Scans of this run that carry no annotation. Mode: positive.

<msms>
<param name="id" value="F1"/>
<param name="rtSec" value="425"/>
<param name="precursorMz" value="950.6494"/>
<mass_to_charge>289.199 288.198 287.185 286.182</mass_to_charge>
<I>12.5 62.1 15.8 100.0</I>
</msms>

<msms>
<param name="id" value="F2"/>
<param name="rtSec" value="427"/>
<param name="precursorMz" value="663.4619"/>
<mass_to_charge>663.456 608.394 607.389 553.331 552.328 551.323 496.267 495.263 440.206 439.202 384.142 383.136 327.072 307.113</mass_to_charge>
<I>4.9 16.3 25.0 5.3 20.4 69.1 24.2 100.0 12.1 51.3 6.5 41.6 9.3 5.6</I>
</msms>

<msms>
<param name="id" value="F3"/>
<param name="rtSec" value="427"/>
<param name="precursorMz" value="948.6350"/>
<mass_to_charge>289.199 288.195 287.182 286.179</mass_to_charge>
<I>9.9 57.7 23.2 100.0</I>
</msms>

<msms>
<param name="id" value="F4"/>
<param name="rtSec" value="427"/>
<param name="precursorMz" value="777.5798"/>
<mass_to_charge>777.570 607.434 489.337 444.302 437.783 288.193 261.169 260.163 172.130 118.126 116.146 114.067 108.083</mass_to_charge>
<I>100.0 5.0 11.6 9.9 7.9 8.6 8.6 15.6 7.3 10.3 8.3 8.3 11.3</I>
</msms>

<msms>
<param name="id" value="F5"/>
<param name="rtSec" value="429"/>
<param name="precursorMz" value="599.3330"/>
<mass_to_charge>599.329 596.775 591.679 579.371 537.386 350.046 309.327 277.055 262.163 261.245 260.159 259.148 219.172 205.054 162.078</mass_to_charge>
<I>100.0 4.4 3.4 3.6 3.9 4.6 4.3 3.2 3.8 5.8 6.8 4.1 3.2 3.4 3.9</I>
</msms>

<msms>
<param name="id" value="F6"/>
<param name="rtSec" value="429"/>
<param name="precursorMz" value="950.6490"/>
<mass_to_charge>289.197 288.195 287.183 286.179</mass_to_charge>
<I>13.1 69.4 17.8 100.0</I>
</msms>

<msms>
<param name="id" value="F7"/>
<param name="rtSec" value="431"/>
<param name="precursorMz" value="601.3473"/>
<mass_to_charge>601.341 599.467 599.326 598.906 598.432 523.647 475.340 375.206 343.236 286.180 273.155 260.161</mass_to_charge>
<I>100.0 5.4 17.9 3.2 4.9 4.0 3.5 3.7 3.2 3.1 5.7 4.6</I>
</msms>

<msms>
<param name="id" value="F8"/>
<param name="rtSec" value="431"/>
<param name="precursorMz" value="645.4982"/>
<mass_to_charge>645.494 643.453 642.466 607.382 603.338 602.350 601.343 471.097 172.122 148.112 127.109</mass_to_charge>
<I>100.0 3.3 8.2 7.0 9.8 7.5 45.2 5.4 5.8 5.6 5.1</I>
</msms>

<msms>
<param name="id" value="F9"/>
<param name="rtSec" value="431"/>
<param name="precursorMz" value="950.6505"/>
<mass_to_charge>289.197 288.196 287.182 286.180</mass_to_charge>
<I>14.8 64.0 19.3 100.0</I>
</msms>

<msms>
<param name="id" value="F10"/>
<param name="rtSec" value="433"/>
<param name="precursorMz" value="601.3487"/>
<mass_to_charge>601.341 599.328 598.417 598.111 537.405 504.831 177.109</mass_to_charge>
<I>100.0 23.1 15.7 6.7 5.9 7.8 23.9</I>
</msms>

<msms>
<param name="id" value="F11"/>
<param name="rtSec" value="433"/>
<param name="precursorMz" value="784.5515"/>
<mass_to_charge>663.457 609.457 495.262 274.169 124.090 123.094 122.097 118.862</mass_to_charge>
<I>4.3 4.4 6.8 4.7 16.8 21.4 100.0 4.8</I>
</msms>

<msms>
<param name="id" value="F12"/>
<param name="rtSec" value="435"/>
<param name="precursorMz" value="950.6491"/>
<mass_to_charge>289.198 288.197 287.182 286.181</mass_to_charge>
<I>15.4 66.8 16.6 100.0</I>
</msms>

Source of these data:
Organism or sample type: Pseudomonas aeruginosa
MS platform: microTOF LC
Preparation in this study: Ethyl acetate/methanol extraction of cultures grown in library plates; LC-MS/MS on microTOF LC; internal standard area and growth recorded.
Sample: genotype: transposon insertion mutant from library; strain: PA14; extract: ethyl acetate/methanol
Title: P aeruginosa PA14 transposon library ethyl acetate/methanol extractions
